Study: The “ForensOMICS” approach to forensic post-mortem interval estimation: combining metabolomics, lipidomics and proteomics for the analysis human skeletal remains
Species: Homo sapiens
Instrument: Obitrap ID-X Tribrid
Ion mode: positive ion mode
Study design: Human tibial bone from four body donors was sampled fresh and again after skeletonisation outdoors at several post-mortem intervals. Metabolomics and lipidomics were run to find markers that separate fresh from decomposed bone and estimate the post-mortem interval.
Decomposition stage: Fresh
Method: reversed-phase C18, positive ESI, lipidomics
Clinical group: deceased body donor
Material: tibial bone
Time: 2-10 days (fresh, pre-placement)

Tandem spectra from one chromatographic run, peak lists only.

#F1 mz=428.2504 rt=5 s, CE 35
75.9592,536
79.9178,487
89.0597,662
103.0391,1000
118.9827,603
135.1701,517
161.1981,508
164.9194,562
248.8069,536
287.2086,599
398.4028,564
399.9477,718

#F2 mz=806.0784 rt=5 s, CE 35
89.0597,911
91.0340,296
94.1316,487
133.0860,1000
178.8482,592
197.9477,514
258.7260,593
425.3708,733
490.8588,622
670.5790,703
735.9042,663

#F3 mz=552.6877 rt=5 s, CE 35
75.1019,428
89.0598,600
115.1108,383
133.0862,1000
177.1121,503
202.0082,412
299.2671,404
304.9472,464

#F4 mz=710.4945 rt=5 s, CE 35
89.0604,1000
133.0866,613
171.0730,342
268.2051,396
306.8544,400
578.5102,368
603.2439,400
665.4617,439

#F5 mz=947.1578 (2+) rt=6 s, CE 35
155.8369,102
161.4513,101
163.5542,125
165.6785,100
173.4590,1000
222.7776,146
226.6889,125
241.8943,120
254.5178,137
284.8818,143
361.4810,132
541.3839,157
1323.1022,159

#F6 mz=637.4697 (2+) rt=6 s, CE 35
135.8430,92
156.2365,104
163.5593,107
169.9627,115
173.4565,1000
173.4659,551
274.9947,140
303.9688,141
631.2960,137
824.7255,140

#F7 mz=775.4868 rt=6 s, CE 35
85.0046,323
89.0597,1000
90.9264,331
97.9430,445
133.0862,780
136.8646,500
174.8434,606
280.7237,634
317.0287,715
505.0435,763
564.4280,926
601.2874,767
672.4739,749

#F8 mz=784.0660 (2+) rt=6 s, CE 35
133.0858,207
134.0540,162
154.2719,194
157.7430,153
164.0471,167
170.5662,159
172.3498,159
173.4554,839
173.4652,1000
173.9784,165
201.6715,168
265.3307,201
350.8130,201
587.2889,203
784.0646,417
914.2294,189
1317.1581,252
1521.0529,286

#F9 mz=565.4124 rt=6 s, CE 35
85.1068,625
89.0597,971
118.0296,683
133.0861,1000
207.8209,627
305.2171,653

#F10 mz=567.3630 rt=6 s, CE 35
88.0418,346
89.0597,1000
155.1425,352
183.0770,512
457.8524,467
523.8500,416

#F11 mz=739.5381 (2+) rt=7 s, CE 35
129.2677,90
134.0900,111
135.0783,104
144.6122,95
151.4390,118
173.4542,206
173.4634,1000
230.5005,117
326.2611,137
342.7443,145
367.9895,137
368.5102,124
426.0428,140
434.2935,163
594.9519,157
709.1191,147
804.7870,139
1328.0118,166

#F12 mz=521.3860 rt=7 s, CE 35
77.0213,545
89.0598,1000
91.9060,527
98.9155,483
131.9478,542
133.0864,801
149.8120,496
230.0430,507
368.1657,497
421.0456,499
438.6807,533
462.9916,578

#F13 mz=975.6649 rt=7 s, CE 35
109.9792,625
144.1696,677
168.8934,799
189.0899,837
190.8385,878
230.0741,944
265.8518,753
355.1743,875
436.3332,968
568.1179,1000
646.2866,871

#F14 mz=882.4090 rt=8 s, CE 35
112.8886,613
114.9165,718
154.0777,853
159.1070,649
181.8883,846
260.1683,810
309.2485,1000
312.0701,842

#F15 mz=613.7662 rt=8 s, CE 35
89.0596,1000
102.9420,270
133.0861,653
177.1119,273
297.3414,266
354.9977,309
360.8690,281
466.8445,281
533.4265,265
575.7505,305

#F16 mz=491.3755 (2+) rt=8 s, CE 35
133.0859,752
147.3311,221
147.3406,259
147.3510,277
147.3602,570
147.3703,213
147.3797,220
173.4576,1000
173.4666,248
177.1121,179
238.2326,204
288.9225,333
327.6492,170
353.2161,171
384.2382,233
424.8373,226
451.2306,205
771.8013,187

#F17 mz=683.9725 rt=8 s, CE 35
88.1984,76
89.0597,133
90.2972,64
104.1877,65
114.6435,76
127.2220,72
135.2231,68
140.6524,70
173.4598,1000
213.7914,70

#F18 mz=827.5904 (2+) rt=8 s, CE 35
151.6170,57
173.4594,1000
190.3275,65
191.8047,63
223.9552,71
262.1554,66
293.7583,72
357.7927,69
407.6881,77
438.6599,73
636.2549,78
652.9747,83
864.3107,90
1041.0031,83

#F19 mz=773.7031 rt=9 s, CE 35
94.0032,484
114.9621,626
127.9279,616
132.0513,657
309.9961,985
399.8329,942
607.1558,1000

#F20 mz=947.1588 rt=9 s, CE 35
103.0793,456
125.9350,727
144.8897,750
181.0463,894
197.9628,746
336.9911,802
358.2215,957
462.0463,1000

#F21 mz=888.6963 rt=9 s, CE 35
96.9341,441
100.0977,537
104.1322,614
104.8692,474
109.8468,521
114.0089,518
133.0859,976
136.0932,734
150.8917,745
375.0316,956
423.7808,833
519.6001,921
675.9354,1000

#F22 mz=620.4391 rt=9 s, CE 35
80.9048,106
89.0597,339
133.0861,356
164.9209,127
277.2164,190
603.4127,383
620.4423,1000

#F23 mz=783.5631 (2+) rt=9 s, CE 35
131.9783,63
134.0847,59
140.1237,56
169.0832,78
173.4623,1000
202.5977,82
268.3352,81
338.5367,88
347.8853,83
435.6729,91
703.3935,83
1363.5590,96

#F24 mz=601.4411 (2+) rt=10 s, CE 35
113.8390,52
114.7709,52
124.0653,58
130.1598,64
133.0860,365
135.0908,80
138.6753,69
173.4622,1000
177.1122,192
244.7346,76
282.1001,79
378.8902,85
416.2594,90
550.0359,98
1190.0347,96

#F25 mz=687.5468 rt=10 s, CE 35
89.0596,1000
90.0631,571
118.0719,534
133.0860,723
201.0913,591
235.2274,606
273.8706,713
302.1901,558
316.9013,607
332.0032,590
336.6862,620
339.7676,686
348.6631,551
365.4312,591
505.9862,614
551.6432,535
561.7662,681
612.9355,625

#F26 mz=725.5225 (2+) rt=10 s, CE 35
133.0860,532
133.4971,88
134.0894,105
173.4630,1000
177.1125,224
177.8147,96
191.5800,101
221.1393,133
227.8795,93
277.9442,108
309.3796,106
397.8231,97
434.6368,107
470.0103,111
556.5892,114
718.0078,210
854.7659,113
1137.1128,124

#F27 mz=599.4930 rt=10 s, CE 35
89.0598,1000
133.0862,814
140.1478,357
177.1129,429
203.2145,355
286.2400,341
305.2182,383
317.3931,332
432.2016,389
454.0255,361
500.3690,371
561.0920,364
599.4977,545

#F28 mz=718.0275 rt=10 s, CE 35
89.0603,1000
132.9799,183
133.0869,867
175.1784,228
179.0547,191
225.8957,204
248.0128,192
411.7631,215

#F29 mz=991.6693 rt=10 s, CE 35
105.9878,492
159.9300,697
194.0096,630
314.9031,771
317.2809,791
342.2462,718
392.3467,887
480.7246,872
534.1461,1000
712.5478,846
728.7239,819
752.8032,922
764.7167,885

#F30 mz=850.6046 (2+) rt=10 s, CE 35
145.0529,42
154.5015,58
162.3620,59
173.4604,1000
173.9794,57
177.4816,56
244.5005,61
283.2019,53
308.1684,62
353.2702,55
555.0038,69
672.1211,63
689.0677,81
789.4926,69
855.0895,78

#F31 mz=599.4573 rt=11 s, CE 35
89.0597,972
127.0419,318
133.0858,1000
134.9248,364
142.0504,310
207.7605,346
278.8239,446
325.9739,356
356.7739,385
405.6732,354
521.0599,328
524.1831,324
573.7981,474
585.7379,371

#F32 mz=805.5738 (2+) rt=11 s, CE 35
156.6718,83
173.4599,1000
193.1244,103
196.3222,100
201.5047,110
202.9144,88
208.1546,87
210.8966,95
228.7617,94
240.7432,113
245.0517,107
375.4422,103
590.3474,120
619.9293,103
737.9766,106

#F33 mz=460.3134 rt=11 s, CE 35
73.0286,496
119.0854,879
163.0988,541
164.9207,1000

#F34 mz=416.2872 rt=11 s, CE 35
89.0600,1000
105.0245,619
167.2054,685
201.7667,668
243.0113,648

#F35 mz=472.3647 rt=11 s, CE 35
172.1839,776
198.9476,889
202.9066,848
281.8842,784
289.1010,866
450.7802,1000

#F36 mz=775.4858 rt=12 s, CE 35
89.0598,890
99.0565,524
109.0047,463
130.9760,623
136.8536,661
147.9718,811
163.1673,698
204.2238,794
246.9195,799
258.8583,718
302.7944,1000
429.3624,981
472.8136,892

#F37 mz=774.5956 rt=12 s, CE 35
87.0198,201
89.0597,578
102.9624,245
110.0975,244
119.0442,230
133.0860,586
157.0503,285
534.6402,363
774.5993,1000

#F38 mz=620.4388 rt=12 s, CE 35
85.0278,100
89.0597,306
101.8597,115
119.0338,93
133.0861,123
162.8710,93
171.0501,100
233.1893,131
234.7514,108
277.2169,251
292.1581,108
307.8542,104
579.7143,95
603.4100,310
620.4417,1000

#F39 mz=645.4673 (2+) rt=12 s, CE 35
133.0860,184
139.4904,94
145.5229,90
150.5170,81
171.5349,101
173.4562,1000
173.4658,766
185.8309,103
195.5909,112
341.4791,106
402.2643,110
461.7526,116
566.3710,108
647.4580,417
655.8661,115
1029.8635,136

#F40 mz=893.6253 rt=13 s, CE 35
94.0382,445
99.0698,462
120.0935,587
133.0861,725
211.8646,733
249.0850,740
306.0988,758
444.1008,957
448.4319,1000

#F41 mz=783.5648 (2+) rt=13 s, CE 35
135.3922,70
135.6878,75
144.3033,89
157.7340,80
173.4627,1000
190.2528,84
196.6712,82
226.2654,97
241.9875,88
247.3436,101
401.0444,142
1343.8568,155
1465.8079,118
1542.7206,111

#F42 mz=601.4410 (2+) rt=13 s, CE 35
133.0860,451
173.4612,1000
177.1124,160
221.1391,102
266.3452,101
278.1035,98
279.2126,90
293.9782,101
332.2983,87
343.4601,86
351.3839,95
371.4586,97
416.2583,101
417.2614,119
435.7112,99
547.3027,102
788.7564,101
1054.2500,120

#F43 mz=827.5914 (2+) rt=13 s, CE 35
154.4590,127
173.4553,817
173.4649,1000
185.9518,123
208.8172,129
489.9336,165

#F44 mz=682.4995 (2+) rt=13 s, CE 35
133.0860,71
135.4926,84
139.2045,72
140.7520,66
141.1031,85
162.1638,65
162.2873,74
169.1922,65
173.4568,1000
173.4664,444
420.1460,80
440.3734,93
684.5651,97
685.4291,88
762.9958,88
919.2926,90
920.0162,88
937.3442,107

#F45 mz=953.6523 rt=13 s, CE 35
110.8750,587
114.9404,514
129.0518,558
395.2702,876
397.7804,889
432.4733,791
529.0930,781
566.4125,1000
667.9760,851
771.8741,783
793.6143,917
883.5608,875

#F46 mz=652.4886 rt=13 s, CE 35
87.9739,713
89.0597,991
92.9149,797
192.0125,716
221.1383,1000
305.1452,763
308.6773,689
371.2461,915
411.0104,663

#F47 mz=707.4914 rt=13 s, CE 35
84.0049,63
89.0601,140
133.0868,65
217.0231,60
235.1859,62
235.2676,57
277.2190,99
316.8081,60
327.0600,65
327.0811,73
383.1449,122
439.2082,218
495.2715,667
551.3335,320
607.3968,637
663.4598,1000
663.5123,79

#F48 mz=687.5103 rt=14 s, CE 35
89.0598,1000
133.0860,583
142.8941,349
160.1309,340
169.9186,317
197.7740,340
330.7590,396
343.7917,326
371.0021,360
440.7030,331
462.7278,344
465.6896,341
476.8235,359
598.0145,392

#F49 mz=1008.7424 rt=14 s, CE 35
113.8601,537
120.0214,486
127.8993,563
133.0859,795
173.1921,681
242.7230,849
564.5742,811
662.3474,1000
853.1553,874

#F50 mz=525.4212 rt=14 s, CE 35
73.0135,333
87.0440,377
89.0597,974
97.0686,365
133.0859,807
149.8957,273
157.0586,311
164.9208,1000
238.1748,324
269.0054,350
287.8629,355
292.1499,305
306.8504,318
401.4397,333
426.8029,298

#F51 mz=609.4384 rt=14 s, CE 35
78.0973,497
89.0597,1000
118.8749,396
141.0604,460
469.5753,481
472.2296,396
553.8207,429
585.4619,512

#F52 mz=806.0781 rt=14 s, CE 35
89.0598,675
133.0862,1000
147.8845,604
173.9693,618
216.8562,657
253.2569,749
269.1252,684
755.4567,845

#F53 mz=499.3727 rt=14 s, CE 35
70.0117,474
89.0597,968
106.9173,658
123.9204,481
128.1591,510
133.0859,634
164.9208,599
168.2155,547
177.1117,515
253.9764,545
294.8784,1000
338.4125,680
362.8672,591
453.3992,564
474.8560,514

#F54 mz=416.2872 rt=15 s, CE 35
65.9496,867
84.1132,791
89.0598,1000
113.9772,810
119.9538,797
119.9669,739
133.0859,875
167.9585,854
183.1989,803
264.9924,770
278.3503,839
327.6998,998
371.2289,781
372.7427,854

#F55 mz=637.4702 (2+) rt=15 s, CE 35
117.7063,46
126.2569,49
126.5866,56
133.0860,124
133.5067,51
134.6483,54
144.6973,52
149.7914,58
160.4733,59
173.4623,1000
205.9019,66
226.3023,66
229.0276,77
248.7079,68
321.8027,73
415.4065,71
785.1283,83

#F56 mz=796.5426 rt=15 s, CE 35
88.0667,113
89.0596,134
102.0987,125
121.0605,153
170.8248,219
274.1204,255
311.9303,227
371.0793,209
398.2955,225
408.9309,226
436.5096,282
547.0187,247
780.3562,255
796.5461,1000

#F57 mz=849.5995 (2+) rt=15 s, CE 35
147.3383,279
147.3472,399
147.3575,957
147.3676,334
147.3775,365
147.3868,245
153.5297,185
173.4552,764
173.4648,1000
198.9195,279
209.3786,221
256.6583,250
360.9599,277
483.9963,251
568.3219,284
675.1422,255
910.7551,268

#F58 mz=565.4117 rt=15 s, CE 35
89.0377,663
89.0599,835
133.0861,1000
187.0783,645
368.7399,758
379.0187,799
415.2076,652
440.7549,637
528.9586,666

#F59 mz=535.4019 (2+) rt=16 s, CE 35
133.0863,425
134.3884,139
162.5794,139
171.5803,167
173.4552,716
173.4647,1000
177.1120,324
177.8987,165
179.2457,151
181.6606,140
185.4772,140
189.7574,165
195.8311,160
206.9157,154
335.7193,172
615.6180,173
876.8781,220
1047.3447,237

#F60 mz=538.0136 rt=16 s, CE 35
75.9060,610
79.0990,567
82.1059,516
89.0596,1000
133.0862,677
250.1865,527
283.2632,594
357.1438,602
368.0955,565
392.8981,626
489.2579,691
